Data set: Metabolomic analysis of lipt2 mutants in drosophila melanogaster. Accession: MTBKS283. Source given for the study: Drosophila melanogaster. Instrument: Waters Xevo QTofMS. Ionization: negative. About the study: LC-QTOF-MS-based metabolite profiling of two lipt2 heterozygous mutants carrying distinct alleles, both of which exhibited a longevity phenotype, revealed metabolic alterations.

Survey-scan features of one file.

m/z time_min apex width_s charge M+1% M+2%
78.959 1.06 1.1e2 9 - - -
315.008 1.06 2.4e1 9 - - -
183.016 1.07 2.4e2 4 - - -
132.947 1.07 1.2e2 7 - - -
134.943 1.07 4.3e1 5 - - -
140.009 1.08 2.1e1 6 - - -
72.944 1.09 4.8e1 5 - - -
70.947 1.09 4.5e1 10 - - -
455.082 1.15 5.7e1 5 - - -
356.999 1.15 5.6e1 4 - - -
89.023 1.15 1.7e1 14 - - -
259.023 1.16 2.9e2 11 - - -
387.073 1.16 3.1e1 7 - - -
210.982 1.17 2.0e1 6 - - -
99.009 1.19 8.9e1 8 - - -
191.020 1.19 7.1e1 7 - - -
226.997 1.20 5.8e2 7 - - -
228.994 1.20 1.9e2 7 1 10 -
173.009 1.20 1.3e2 7 1 7 -
208.988 1.20 5.8e1 7 - - -
112.988 1.20 4.1e1 8 - - -
111.009 1.21 3.5e1 6 - - -
142.997 1.21 2.9e1 3 - - -
210.986 1.21 2.1e1 6 - - -
445.057 1.24 4.8e1 6 - - -
202.987 1.24 1.7e1 7 - - -
286.060 1.26 2.4e1 4 - - -
270.948 1.27 7.7e1 4 - - -
302.056 1.27 2.3e1 3 - - -
289.994 1.28 7.1e1 4 - - -
78.920 1.28 6.7e1 4 - - -
289.033 1.28 4.2e1 4 - - -
431.037 1.28 4.0e1 4 - - -
162.841 1.28 2.4e1 3 - - -
119.036 1.28 2.3e1 5 - - -
80.918 1.29 6.6e1 4 - - -
343.017 1.29 5.4e1 4 - - -
78.959 1.29 4.7e1 5 - - -
288.000 1.29 4.6e1 4 - - -
160.846 1.29 4.2e1 3 - - -
171.006 1.30 6.7e2 5 1 5 -
193.035 1.30 2.4e2 4 - - -
365.044 1.30 2.8e1 3 - - -
103.004 1.31 4.6e1 5 - - -
259.022 1.41 2.6e1 6 - - -
89.024 1.42 2.1e2 5 1 7 -
184.002 1.47 2.6e1 5 - - -
202.988 1.50 3.4e1 41 - - -
119.034 1.55 2.6e1 17 - - -
256.099 1.57 1.9e1 9 - - -
174.099 1.58 5.8e2 6 - - -
164.073 1.58 7.1e1 6 - - -
118.918 1.58 5.6e1 7 - - -
173.097 1.58 5.5e1 4 - - -
168.991 1.63 2.1e1 3 - - -
112.986 1.76 1.8e1 15 - - -
128.035 1.79 7.3e1 6 - - -
96.971 1.83 1.6e1 6 - - -
127.001 1.91 4.8e1 43 - - -
156.989 1.91 3.9e1 6 - - -
142.972 1.95 1.9e1 5 - - -
156.990 1.99 5.2e1 48 - - -
112.986 2.02 2.2e1 17 - - -
202.988 2.06 3.6e1 29 - - -
119.036 2.13 2.3e1 15 - - -
127.003 2.19 4.1e1 12 - - -
118.919 2.30 2.1e1 3 - - -
142.975 2.30 1.7e1 14 - - -
202.990 2.31 3.2e1 6 - - -
119.031 2.31 2.0e1 11 - - -
87.009 2.38 4.2e1 7 - - -
306.076 2.40 1.5e2 8 1 15 -
202.983 2.42 2.7e1 9 - - -
119.034 2.54 2.5e1 38 - - -
142.975 2.61 2.2e1 4 - - -
240.971 2.72 1.6e1 18 - - -
118.919 2.75 2.1e1 15 - - -
147.065 2.80 4.3e2 6 1 9 -
203.082 2.93 1.8e1 5 - - -
156.991 3.00 5.1e1 40 - - -
217.005 3.03 8.7e1 6 - - -
202.992 3.03 2.7e1 6 - - -
119.036 3.08 2.8e1 17 - - -
421.073 3.08 2.0e1 7 - - -
142.975 3.28 1.9e1 23 - - -
202.988 3.32 3.7e1 20 - - -
119.036 3.35 2.8e1 4 - - -
234.062 3.38 8.0e1 7 1 18 -
234.065 3.39 8.3e1 4 - - -
117.019 3.44 7.6e2 5 1 6 -
73.029 3.44 9.0e1 5 - - -
99.008 3.44 2.6e1 4 - - -
119.032 3.45 4.2e1 8 - - -
217.003 3.49 1.0e2 146 - - -
202.987 3.52 3.3e1 6 - - -
156.990 3.67 6.3e1 48 - - -
137.024 3.68 2.8e1 6 - - -
119.035 3.72 3.5e1 55 - - -
142.977 3.72 2.0e1 22 - - -
202.990 3.73 3.9e1 4 - - -
192.066 3.78 2.0e2 6 1 18 -
127.001 3.78 6.1e1 76 - - -
194.081 3.79 4.3e1 3 - - -
112.985 3.86 2.3e1 50 - - -
162.045 3.91 1.7e1 5 - - -
202.990 3.93 3.3e1 4 - - -
156.992 3.95 5.5e1 18 - - -
142.974 4.00 2.1e1 8 - - -
119.037 4.03 2.1e1 6 - - -
134.020 4.08 6.6e1 6 - - -
133.013 4.09 1.2e3 5 1 5 -
662.102 4.09 5.8e2 4 1 27 -
115.004 4.09 1.9e2 5 - - -
540.060 4.09 1.7e2 4 - - -
796.126 4.09 3.5e1 4 - - -
142.978 4.26 1.7e1 6 - - -
127.001 4.29 6.7e1 62 - - -
156.991 4.36 6.3e1 22 - - -
202.988 4.36 3.9e1 49 - - -
112.985 4.51 3.6e2 5 - - -
68.997 4.51 6.2e1 5 - - -
142.976 4.56 2.8e1 13 - - -
240.970 4.61 1.7e1 8 - - -
119.035 4.68 3.2e1 50 - - -
174.040 4.70 2.3e3 4 1 8 -
114.022 4.70 9.3e1 5 - - -
174.275 4.70 8.0e1 3 - - -
156.030 4.70 3.5e1 5 - - -
130.051 4.71 5.0e1 5 - - -
88.040 4.71 2.7e1 4 - - -
115.004 4.71 2.5e1 5 - - -
190.054 4.87 6.2e1 6 - - -
145.014 4.90 3.1e2 4 - - -
117.020 4.90 5.0e1 4 - - -
170.834 4.90 2.9e1 6 - - -
115.004 4.91 3.1e2 6 1 6 -
188.055 4.91 1.8e2 4 1 12 -
101.024 4.91 1.3e2 4 - - -
71.014 4.92 3.1e1 5 - - -
168.840 4.92 1.7e1 4 - - -
218.103 4.99 1.7e2 3 - - -
219.098 5.00 1.6e1 8 - - -
297.069 5.01 1.8e1 3 - - -
112.986 5.03 2.2e1 24 - - -
96.960 5.12 1.4e2 6 - - -
170.833 5.13 1.8e1 4 - - -
184.985 5.17 7.9e1 7 - - -
138.980 5.17 1.7e1 7 - - -
554.134 5.20 2.0e1 5 - - -
202.987 5.21 4.3e1 23 - - -
119.037 5.21 3.1e1 7 - - -
87.046 5.21 1.6e1 5 - - -
202.991 5.27 2.8e1 10 - - -
112.988 5.28 3.3e1 12 - - -
611.147 5.32 4.5e2 4 1 33 12
649.105 5.33 4.7e1 5 - - -
305.066 5.34 1.8e1 5 - - -
135.030 5.35 1.2e2 4 1 9 -
207.016 5.36 4.5e1 4 - - -
191.023 5.36 2.6e1 11 - - -
338.989 5.38 1.0e2 8 - - -
119.035 5.40 3.6e1 18 - - -
142.975 5.40 2.1e1 16 - - -
202.986 5.42 3.2e1 10 - - -
343.522 5.45 2.9e1 4 - - -
710.041 5.46 1.6e1 5 - - -
232.985 5.57 1.7e1 9 - - -
142.975 5.63 2.1e1 12 - - -
191.019 5.69 1.8e3 5 1 8 4
111.009 5.69 2.4e2 6 - - -
173.010 5.69 7.4e1 6 - - -
213.005 5.69 2.8e1 6 - - -
565.050 5.70 2.9e2 6 - - -
87.009 5.70 2.9e1 6 - - -
587.032 5.70 2.0e1 6 - - -
129.020 5.70 1.9e1 5 - - -
78.960 5.74 4.3e1 4 - - -
166.974 5.75 7.0e1 4 - - -
606.076 5.83 3.3e2 4 - - -
202.988 5.94 4.4e1 26 - - -
112.984 5.94 2.4e1 6 - - -
240.966 5.96 1.8e1 5 - - -
112.987 6.03 3.3e1 35 - - -
142.976 6.05 2.3e1 17 - - -
112.987 6.10 3.5e1 25 - - -
119.035 6.11 4.4e1 56 - - -
129.020 6.19 1.7e1 4 - - -
173.008 6.20 2.7e1 3 - - -
742.072 6.29 2.3e1 4 - - -
142.973 6.29 2.0e1 5 - - -
142.977 6.37 1.9e1 6 - - -
119.035 6.55 3.9e1 39 - - -
202.987 6.60 4.4e1 30 - - -
154.088 6.61 1.8e1 11 - - -
217.003 6.71 1.4e2 61 - - -
154.084 6.75 2.0e1 11 - - -
202.987 6.82 4.6e1 8 - - -
156.990 6.92 7.8e1 83 - - -
154.083 6.95 1.8e1 9 - - -
202.985 7.00 4.8e1 13 - - -
142.976 7.03 3.3e1 20 - - -
154.085 7.17 2.1e1 11 - - -
217.002 7.23 1.3e2 111 - - -
202.987 7.27 4.2e1 17 - - -
202.984 7.37 4.0e1 6 - - -
142.975 7.44 2.7e1 10 - - -
155.068 7.49 3.8e1 4 - - -
480.589 7.49 2.6e1 4 - - -
142.020 7.52 1.9e1 17 - - -
464.091 7.58 1.8e1 4 - - -
142.972 7.73 2.5e1 24 - - -
111.081 7.73 2.2e1 27 - - -
155.070 7.80 5.0e1 30 - - -
244.154 7.83 2.3e1 4 - - -
173.082 7.85 2.2e1 4 - - -
142.017 7.85 1.6e1 6 - - -
142.976 7.91 2.3e1 8 - - -
244.156 8.00 2.6e1 5 - - -
202.987 8.01 4.5e1 52 - - -
157.086 8.15 8.6e1 17 - - -
112.988 8.18 3.7e1 6 - - -
155.068 8.29 1.6e1 8 - - -
142.018 8.30 1.6e1 17 - - -
170.082 8.36 1.9e1 9 - - -
482.964 8.37 8.7e1 11 1 10 -
238.891 8.39 1.7e2 4 - - -
521.982 8.49 1.5e2 5 1 13 -
142.975 8.51 2.5e1 14 - - -
142.016 8.54 1.8e1 15 - - -
142.973 8.62 2.3e1 6 - - -
127.001 8.63 1.1e2 179 - - -
112.985 8.68 3.9e1 124 - - -
141.016 8.76 2.9e2 283 - - -
217.004 8.76 1.2e2 22 - - -
156.990 8.76 8.5e1 111 - - -
142.973 8.77 2.7e1 7 - - -
202.986 8.78 4.7e1 24 - - -
142.020 8.79 1.6e1 6 - - -
313.211 8.84 4.7e1 7 - - -
313.217 8.85 4.8e1 5 - - -
524.960 8.85 3.7e1 6 2 32 -
505.988 8.86 4.3e3 8 1 15 5
426.026 8.86 1.4e2 5 - - -
528.976 8.86 3.0e1 7 - - -
506.383 8.88 2.3e2 6 - - -
426.021 8.88 1.3e2 7 - - -
778.459 8.88 1.6e1 6 - - -
543.944 8.90 7.6e1 13 - - -
527.971 8.91 1.6e2 13 - - -
532.438 8.91 2.1e1 14 - - -
191.019 8.92 5.3e1 4 - - -
603.961 8.93 4.9e1 13 - - -
558.895 8.99 2.4e1 5 - - -
618.919 9.02 2.5e1 10 1 28 -
203.128 9.04 6.0e1 4 - - -
558.906 9.04 1.6e1 6 - - -
744.084 9.06 3.2e1 4 - - -
156.990 9.11 7.1e1 12 - - -
202.987 9.17 4.2e1 17 - - -
142.973 9.17 1.9e1 9 - - -
202.991 9.28 4.3e1 4 1 10 -
119.034 9.28 3.8e1 39 - - -
142.016 9.30 1.8e1 6 - - -
156.991 9.34 8.2e1 54 - - -
142.022 9.34 2.6e1 17 - - -
170.083 9.39 2.7e1 3 - - -
112.986 9.53 4.5e1 30 - - -
709.764 9.53 3.4e1 4 - - -
135.044 9.58 3.9e1 7 - - -
217.003 9.66 1.2e2 106 - - -
142.020 9.66 1.7e1 5 - - -
202.988 9.68 4.2e1 25 - - -
119.037 9.72 2.7e1 8 - - -
112.985 9.74 4.4e1 26 - - -
209.081 9.76 4.3e1 4 - - -
142.975 9.88 3.4e1 36 - - -
112.988 10.01 3.7e1 6 - - -
784.146 10.14 2.6e1 5 - - -
142.973 10.26 2.6e1 12 - - -
142.018 10.30 2.0e1 16 - - -
209.079 10.31 3.2e1 5 - - -
155.072 10.31 1.9e1 7 - - -
142.977 10.37 2.5e1 5 - - -
240.967 10.46 1.6e1 13 - - -
186.113 10.51 2.1e1 8 - - -
188.974 10.63 1.7e1 4 - - -
535.084 10.70 7.2e1 6 - - -
142.974 10.81 3.1e1 34 - - -
142.022 10.87 2.4e1 15 - - -
212.979 10.96 7.6e1 6 - - -
168.989 10.98 1.1e2 6 - - -
217.003 11.12 8.2e1 18 - - -
212.981 11.15 1.7e1 3 - - -
127.001 11.17 1.1e2 141 - - -
341.113 11.17 2.1e1 4 - - -
239.069 11.20 2.3e1 6 - - -
383.293 11.20 2.2e1 3 - - -
397.303 11.22 2.4e1 6 - - -
808.124 11.23 5.6e1 5 - - -
887.403 11.30 5.4e1 5 2 111 -
159.101 11.35 2.3e2 4 - - -
202.986 11.36 3.1e1 7 - - -
142.019 11.36 2.0e1 21 - - -
156.990 11.49 8.5e1 83 - - -
119.034 11.52 5.5e1 101 - - -
201.112 11.52 2.0e1 7 - - -
202.982 11.63 2.0e1 6 - - -
142.019 11.66 3.0e1 5 - - -
142.975 11.71 3.2e1 46 - - -
202.989 11.76 2.2e1 8 - - -
822.135 11.84 3.5e1 6 - - -
156.101 11.85 2.1e1 6 - - -
288.182 11.86 2.1e1 6 - - -
217.003 11.91 4.9e1 29 - - -
142.018 11.92 2.7e1 11 - - -
202.991 11.94 1.8e1 8 - - -
202.984 12.01 1.8e1 10 - - -
142.974 12.06 2.8e1 5 - - -
202.989 12.17 2.0e1 7 - - -
415.158 12.27 1.5e2 5 - - -
416.171 12.27 3.0e1 4 - - -
401.146 12.28 1.0e2 5 - - -
391.118 12.28 4.3e1 6 1 26 -
142.972 12.28 3.4e1 16 - - -
119.035 12.39 5.1e1 64 - - -
142.019 12.45 2.5e1 29 - - -
129.092 12.50 1.9e1 5 - - -
217.002 12.53 2.9e1 14 - - -
142.977 12.55 3.1e1 22 - - -
142.974 12.67 2.5e1 7 - - -
73.029 12.69 5.9e1 4 - - -
226.147 12.70 1.2e2 6 - - -
274.169 12.70 1.9e1 8 - - -
288.187 12.70 1.8e1 5 - - -
273.056 12.71 2.0e2 3 - - -
242.139 12.71 3.6e1 6 - - -
218.987 12.71 2.6e1 4 - - -
156.105 12.71 1.6e1 4 - - -
78.959 12.73 1.8e1 4 - - -
200.127 12.76 3.6e1 4 - - -
435.108 12.80 1.1e2 5 - - -
217.006 12.87 2.4e1 10 - - -
182.989 12.97 1.6e1 22 - - -
475.211 12.98 2.8e1 3 - - -
185.119 12.99 6.9e1 3 - - -
209.084 13.04 2.5e1 6 - - -
267.100 13.11 1.7e2 4 - - -
142.021 13.11 2.7e1 58 - - -
142.976 13.22 3.3e1 38 - - -
182.990 13.25 1.6e1 6 - - -
156.991 13.26 9.1e1 148 - - -
143.107 13.32 9.2e1 6 - - -
208.104 13.36 2.4e1 6 - - -
182.989 13.44 2.3e1 5 - - -
142.977 13.47 3.1e1 9 - - -
142.020 13.47 2.4e1 5 - - -
177.092 13.48 2.0e1 3 - - -
128.958 13.55 1.7e1 6 - - -
142.973 13.65 2.7e1 7 - - -
89.026 13.65 1.7e1 10 - - -
187.134 13.72 1.5e3 4 1 11 -
143.108 13.73 6.0e1 5 - - -
193.087 13.81 2.7e3 4 1 14 2
119.036 13.83 6.2e1 90 - - -
60.017 13.87 1.6e1 7 - - -
293.122 13.89 3.1e1 6 - - -
239.060 13.90 1.7e2 3 - - -
387.193 13.91 3.4e1 5 - - -
397.309 13.94 3.6e2 4 - - -
373.264 13.94 3.1e2 4 - - -
375.265 13.94 1.2e2 4 1 16 -
383.294 13.95 3.2e2 6 1 29 -
374.272 13.95 4.9e1 4 - - -
182.986 13.95 3.5e1 5 - - -
293.176 13.96 9.7e1 4 - - -
329.235 13.96 6.9e1 6 - - -
300.185 13.98 9.7e1 3 - - -
297.220 13.98 4.2e1 4 - - -
130.946 14.01 2.6e1 10 - - -
142.973 14.01 1.7e1 6 - - -
362.970 14.02 3.6e1 3 - - -
254.177 14.02 1.7e1 6 - - -
501.066 14.08 2.0e1 6 - - -
375.276 14.08 1.9e1 6 - - -
89.023 14.09 1.9e1 16 - - -
213.150 14.10 3.8e2 4 1 15 -
157.123 14.13 2.3e2 3 - - -
329.234 14.13 5.5e1 6 - - -
326.198 14.15 7.3e1 3 - - -
241.182 14.15 2.0e1 7 - - -
565.085 14.16 3.0e1 3 - - -
230.184 14.16 2.2e1 6 - - -
473.221 14.17 1.1e3 3 1 28 6
459.204 14.17 4.4e2 3 - - -
368.973 14.17 3.5e1 3 - - -
449.159 14.18 2.1e2 3 - - -
182.988 14.18 4.1e1 29 - - -
371.244 14.20 1.3e2 4 - - -
311.223 14.21 2.0e1 4 - - -
424.264 14.22 1.8e1 6 - - -
